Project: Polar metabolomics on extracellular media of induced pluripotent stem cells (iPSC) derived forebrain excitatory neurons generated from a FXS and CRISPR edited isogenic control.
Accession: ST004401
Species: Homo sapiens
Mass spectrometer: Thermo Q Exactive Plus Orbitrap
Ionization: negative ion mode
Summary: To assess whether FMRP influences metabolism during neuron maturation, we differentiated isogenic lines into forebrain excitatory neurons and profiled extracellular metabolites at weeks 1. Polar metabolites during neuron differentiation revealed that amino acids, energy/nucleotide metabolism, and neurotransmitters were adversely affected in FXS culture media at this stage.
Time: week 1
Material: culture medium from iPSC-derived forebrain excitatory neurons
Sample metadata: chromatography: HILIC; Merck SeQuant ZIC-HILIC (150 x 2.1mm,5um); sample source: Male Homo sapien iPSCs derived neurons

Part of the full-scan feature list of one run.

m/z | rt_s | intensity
90.970 | 157 | 6.0e4
867.225 | 157 | 5.5e4
141.020 | 157 | 4.3e4
80.915 | 159 | 6.7e4
609.175 | 159 | 6.4e4
99.522 | 159 | 5.2e4
93.027 | 159 | 4.0e4
397.836 | 159 | 3.5e4
579.129 | 159 | 3.3e4
168.077 | 160 | 4.9e4
88.577 | 160 | 4.8e4
240.108 | 160 | 3.1e4
117.020 | 161 | 2.2e5
180.033 | 161 | 1.9e5
174.041 | 161 | 6.7e4
198.539 | 161 | 6.4e4
168.041 | 161 | 6.1e4
178.073 | 161 | 6.0e4
109.003 | 161 | 5.9e4
155.045 | 161 | 5.8e4
181.051 | 161 | 5.6e4
215.057 | 161 | 5.4e4
124.059 | 161 | 5.0e4
162.041 | 161 | 4.8e4
206.068 | 161 | 4.7e4
78.956 | 161 | 4.4e4
110.071 | 161 | 4.1e4
283.131 | 161 | 3.9e4
229.109 | 161 | 3.8e4
103.029 | 161 | 3.4e4
216.052 | 161 | 3.0e4
102.055 | 163 | 8.2e4
207.088 | 163 | 6.3e4
151.039 | 163 | 5.2e4
217.109 | 163 | 4.4e4
126.055 | 163 | 4.1e4
398.169 | 163 | 3.1e4
398.130 | 163 | 3.0e4
238.092 | 163 | 2.9e4
140.951 | 164 | 2.0e5
142.948 | 164 | 1.5e5
123.044 | 164 | 9.2e4
215.105 | 164 | 5.4e4
257.240 | 164 | 3.2e4
398.052 | 165 | 7.2e4
336.132 | 166 | 1.3e5
104.974 | 166 | 6.7e4
199.081 | 166 | 5.9e4
123.066 | 166 | 5.8e4
148.070 | 166 | 5.6e4
125.071 | 166 | 4.7e4
164.057 | 166 | 4.3e4
111.008 | 166 | 4.2e4
235.083 | 166 | 3.1e4
371.060 | 166 | 1.7e5
137.071 | 167 | 5.0e4
735.227 | 169 | 1.0e5
124.039 | 169 | 5.5e4
121.003 | 169 | 5.1e4
93.027 | 169 | 3.6e4
112.050 | 170 | 7.6e4
192.077 | 170 | 6.7e4
170.072 | 170 | 6.2e4
141.030 | 170 | 5.8e4
214.109 | 170 | 5.8e4
168.049 | 170 | 5.2e4
139.061 | 170 | 4.6e4
168.077 | 170 | 4.4e4
179.093 | 170 | 4.2e4
119.048 | 170 | 4.2e4
171.030 | 170 | 4.1e4
205.086 | 170 | 3.9e4
92.013 | 170 | 3.9e4
174.086 | 170 | 3.6e4
110.071 | 170 | 3.5e4
204.052 | 170 | 3.2e4
399.126 | 172 | 1.0e5
116.042 | 172 | 4.7e4
164.021 | 173 | 4.0e4
164.071 | 173 | 3.9e4
198.539 | 173 | 3.6e4
328.046 | 173 | 6.8e4
184.097 | 174 | 8.8e4
143.070 | 174 | 5.7e4
153.066 | 174 | 4.7e4
372.108 | 175 | 3.6e4
76.987 | 176 | 5.3e4
139.006 | 176 | 5.3e4
155.045 | 176 | 5.1e4
139.014 | 176 | 4.5e4
117.020 | 177 | 2.1e5
106.037 | 177 | 5.7e4
136.990 | 177 | 5.3e4
109.003 | 177 | 5.1e4
180.041 | 177 | 5.1e4
119.048 | 177 | 5.1e4
127.014 | 177 | 4.6e4
148.070 | 177 | 4.6e4
186.041 | 177 | 4.6e4
88.039 | 177 | 4.4e4
128.071 | 177 | 4.4e4
188.046 | 177 | 3.5e4
217.109 | 177 | 3.0e4
106.036 | 179 | 7.2e4
131.060 | 179 | 6.8e4
188.082 | 179 | 6.1e4
216.052 | 179 | 6.0e4
197.058 | 179 | 4.9e4
107.060 | 179 | 4.8e4
201.041 | 179 | 4.1e4
147.075 | 179 | 3.8e4
110.071 | 179 | 3.5e4
239.093 | 179 | 3.0e4
98.948 | 180 | 1.0e5
165.091 | 180 | 6.4e4
122.024 | 180 | 6.1e4
421.073 | 180 | 6.0e4
137.054 | 180 | 5.6e4
126.055 | 180 | 3.8e4
95.979 | 180 | 3.8e4
398.345 | 180 | 3.0e4
124.062 | 182 | 8.3e4
152.057 | 182 | 3.8e4
164.021 | 183 | 3.5e4
73.016 | 184 | 8.9e4
819.165 | 184 | 8.5e4
223.103 | 184 | 8.3e4
219.088 | 184 | 6.8e4
126.030 | 184 | 6.2e4
121.014 | 184 | 5.3e4
162.041 | 184 | 4.0e4
227.057 | 184 | 3.0e4
221.068 | 184 | 2.9e4
152.001 | 186 | 8.7e4
134.054 | 186 | 6.8e4
168.041 | 186 | 5.5e4
120.032 | 186 | 5.1e4
112.003 | 186 | 5.0e4
83.032 | 186 | 4.6e4
192.088 | 186 | 4.3e4
198.539 | 186 | 4.2e4
190.081 | 186 | 4.2e4
163.070 | 186 | 4.0e4
211.082 | 186 | 3.4e4
398.013 | 186 | 3.0e4
398.130 | 186 | 3.0e4
120.995 | 187 | 2.0e5
79.956 | 187 | 1.0e5
125.071 | 187 | 5.3e4
149.071 | 187 | 5.2e4
124.059 | 187 | 5.0e4
121.003 | 187 | 4.2e4
133.991 | 187 | 4.1e4
397.830 | 187 | 3.0e4
153.030 | 189 | 9.2e4
137.071 | 189 | 7.0e4
119.048 | 189 | 6.1e4
215.068 | 189 | 5.9e4
214.109 | 189 | 5.6e4
176.093 | 189 | 5.6e4
71.012 | 189 | 4.3e4
248.973 | 189 | 4.1e4
151.014 | 189 | 3.5e4
472.151 | 189 | 3.3e4
117.020 | 190 | 2.2e5
223.073 | 190 | 1.6e5
108.032 | 190 | 1.3e5
144.019 | 190 | 1.1e5
222.078 | 190 | 8.9e4
195.067 | 190 | 8.4e4
280.095 | 190 | 7.1e4
208.062 | 190 | 7.0e4
139.014 | 190 | 6.9e4
152.082 | 190 | 6.6e4
217.084 | 190 | 6.5e4
238.085 | 190 | 6.4e4
265.121 | 190 | 6.2e4
192.077 | 190 | 5.3e4
174.030 | 190 | 5.2e4
186.041 | 190 | 5.1e4
109.051 | 190 | 5.0e4
155.045 | 190 | 4.8e4
279.100 | 190 | 4.7e4
199.098 | 190 | 4.7e4
136.990 | 190 | 4.3e4
305.127 | 190 | 4.2e4
293.127 | 190 | 4.2e4
291.111 | 190 | 3.5e4
251.069 | 190 | 3.2e4
310.143 | 190 | 3.1e4
534.107 | 193 | 1.4e5
166.017 | 193 | 6.3e4
137.007 | 193 | 5.3e4
774.126 | 193 | 5.0e4
176.020 | 195 | 2.5e5
752.144 | 195 | 2.1e5
136.014 | 195 | 1.1e5
106.036 | 195 | 8.4e4
158.081 | 195 | 6.3e4
564.137 | 195 | 3.5e4
88.039 | 196 | 5.5e4
126.055 | 196 | 5.3e4
165.018 | 196 | 4.0e4
112.984 | 196 | 3.9e4
242.566 | 196 | 3.5e4
241.109 | 196 | 3.1e4
70.945 | 197 | 4.7e4
367.028 | 197 | 3.7e4
99.522 | 197 | 3.6e4
72.992 | 199 | 8.9e4
211.097 | 199 | 6.1e4
352.041 | 199 | 1.0e5
126.930 | 200 | 2.3e5
126.889 | 200 | 7.0e4
142.050 | 200 | 5.4e4
269.249 | 200 | 4.8e4
94.037 | 200 | 4.6e4
309.099 | 200 | 3.1e4
216.052 | 202 | 4.9e4
123.038 | 202 | 3.4e4
174.086 | 202 | 3.3e4
117.020 | 203 | 1.7e5
375.031 | 203 | 9.5e4
198.042 | 203 | 4.7e4
171.030 | 203 | 4.2e4
139.006 | 203 | 3.7e4
170.081 | 205 | 8.2e4
138.019 | 205 | 8.1e4
460.062 | 205 | 5.9e4
112.003 | 205 | 3.8e4
150.041 | 205 | 3.0e4
72.008 | 206 | 4.0e4
415.023 | 206 | 3.4e4
186.067 | 207 | 4.6e4
151.039 | 210 | 4.4e4
211.081 | 210 | 4.1e4
220.101 | 210 | 3.6e4
135.019 | 212 | 1.6e5
142.040 | 212 | 1.5e5
176.046 | 212 | 1.5e5
140.045 | 212 | 1.4e5
172.051 | 212 | 1.3e5
119.035 | 212 | 1.2e5
118.004 | 212 | 1.1e5
217.073 | 212 | 9.7e4
137.071 | 212 | 9.5e4
146.046 | 212 | 9.3e4
178.073 | 212 | 8.9e4
149.082 | 212 | 8.7e4
195.067 | 212 | 8.4e4
189.089 | 212 | 7.9e4
188.082 | 212 | 7.4e4
170.072 | 212 | 7.4e4
186.041 | 212 | 7.4e4
219.088 | 212 | 7.3e4
268.096 | 212 | 6.6e4
176.065 | 212 | 6.6e4
281.116 | 212 | 6.4e4
192.077 | 212 | 6.3e4
76.987 | 212 | 6.1e4
215.068 | 212 | 6.1e4
139.061 | 212 | 6.0e4
155.045 | 212 | 6.0e4
197.057 | 212 | 6.0e4
180.041 | 212 | 5.8e4
206.068 | 212 | 5.7e4
121.003 | 212 | 5.6e4
208.062 | 212 | 5.5e4
201.041 | 212 | 5.4e4
99.007 | 212 | 5.4e4
129.045 | 212 | 5.4e4
124.059 | 212 | 5.3e4
175.098 | 212 | 5.0e4
124.039 | 212 | 5.0e4
173.065 | 212 | 4.7e4
163.070 | 212 | 4.7e4
147.075 | 212 | 4.6e4
245.116 | 212 | 4.5e4
151.014 | 212 | 4.4e4
265.085 | 212 | 4.2e4
188.046 | 212 | 4.2e4
190.081 | 212 | 4.1e4
214.092 | 212 | 4.1e4
228.100 | 212 | 3.7e4
251.069 | 212 | 3.4e4
167.045 | 212 | 3.4e4
266.080 | 212 | 3.4e4
221.068 | 212 | 3.3e4
247.095 | 212 | 3.3e4
92.013 | 213 | 7.2e4
214.109 | 213 | 7.2e4
141.020 | 213 | 6.0e4
71.012 | 213 | 5.9e4
162.041 | 213 | 5.5e4
148.070 | 213 | 5.4e4
192.088 | 213 | 5.4e4
164.057 | 213 | 5.4e4
127.014 | 213 | 5.4e4
122.966 | 213 | 5.3e4
199.098 | 213 | 5.3e4
179.093 | 213 | 5.0e4
93.027 | 213 | 4.9e4
149.071 | 213 | 4.4e4
168.077 | 213 | 4.3e4
148.014 | 213 | 3.6e4
211.062 | 213 | 3.4e4
165.018 | 215 | 4.6e4
164.021 | 215 | 3.6e4
116.927 | 216 | 2.4e5
166.017 | 216 | 5.8e4
117.055 | 218 | 4.5e4
106.043 | 219 | 9.1e4
217.084 | 219 | 6.8e4
109.051 | 219 | 4.8e4
157.086 | 219 | 4.5e4
188.939 | 219 | 3.5e4
103.029 | 219 | 3.4e4
279.112 | 219 | 3.2e4
153.066 | 221 | 4.5e4
95.979 | 221 | 4.1e4
137.009 | 221 | 4.0e4
145.059 | 221 | 3.6e4
138.038 | 222 | 6.2e4
164.071 | 222 | 5.1e4
135.944 | 223 | 1.3e5
226.073 | 225 | 1.5e5
172.070 | 225 | 1.5e5
117.045 | 225 | 1.2e5
106.043 | 225 | 9.6e4
97.003 | 225 | 9.6e4
106.048 | 225 | 8.7e4
149.071 | 225 | 7.8e4
93.019 | 225 | 7.6e4
141.030 | 225 | 7.6e4
181.051 | 225 | 7.3e4
96.044 | 225 | 6.6e4
124.014 | 225 | 6.5e4
199.081 | 225 | 6.3e4
199.098 | 225 | 6.2e4
107.060 | 225 | 6.1e4
125.071 | 225 | 6.0e4
215.057 | 225 | 5.9e4
152.082 | 225 | 5.8e4
250.085 | 225 | 5.7e4
143.070 | 225 | 5.5e4
168.041 | 225 | 5.4e4
83.032 | 225 | 5.2e4
126.055 | 225 | 5.1e4
198.042 | 225 | 4.7e4
280.132 | 225 | 4.7e4
77.013 | 225 | 4.6e4
171.030 | 225 | 4.6e4
204.052 | 225 | 4.5e4
125.054 | 225 | 4.2e4
186.067 | 225 | 4.2e4
160.014 | 225 | 3.9e4
185.057 | 225 | 3.6e4
229.092 | 225 | 3.4e4
163.025 | 225 | 3.4e4
268.925 | 225 | 3.2e4
254.080 | 225 | 3.1e4
112.984 | 226 | 5.0e4
188.939 | 228 | 3.7e4
157.086 | 228 | 3.2e4
106.036 | 229 | 8.1e4
127.014 | 229 | 5.5e4
205.092 | 229 | 5.4e4
192.041 | 229 | 4.9e4
112.003 | 229 | 4.6e4
230.041 | 229 | 4.2e4
148.014 | 229 | 3.9e4
138.055 | 231 | 1.2e5
263.077 | 231 | 9.2e4
122.060 | 231 | 5.9e4
344.130 | 231 | 4.8e4
190.048 | 231 | 3.9e4
185.154 | 231 | 3.8e4
345.126 | 231 | 1.6e5
166.050 | 232 | 1.8e5
259.055 | 232 | 3.8e4
206.046 | 234 | 8.3e4
151.050 | 235 | 1.6e5
144.066 | 235 | 1.5e5
100.998 | 235 | 1.1e5
116.034 | 235 | 9.6e4
95.060 | 235 | 9.3e4
112.050 | 235 | 8.9e4
106.043 | 235 | 8.8e4
76.987 | 235 | 8.3e4
108.044 | 235 | 8.2e4
216.052 | 235 | 8.0e4
119.048 | 235 | 7.6e4
215.104 | 235 | 6.8e4
176.065 | 235 | 6.8e4
164.057 | 235 | 6.7e4
186.041 | 235 | 6.5e4
192.088 | 235 | 5.9e4
162.041 | 235 | 5.9e4
179.093 | 235 | 5.5e4
123.038 | 235 | 5.2e4
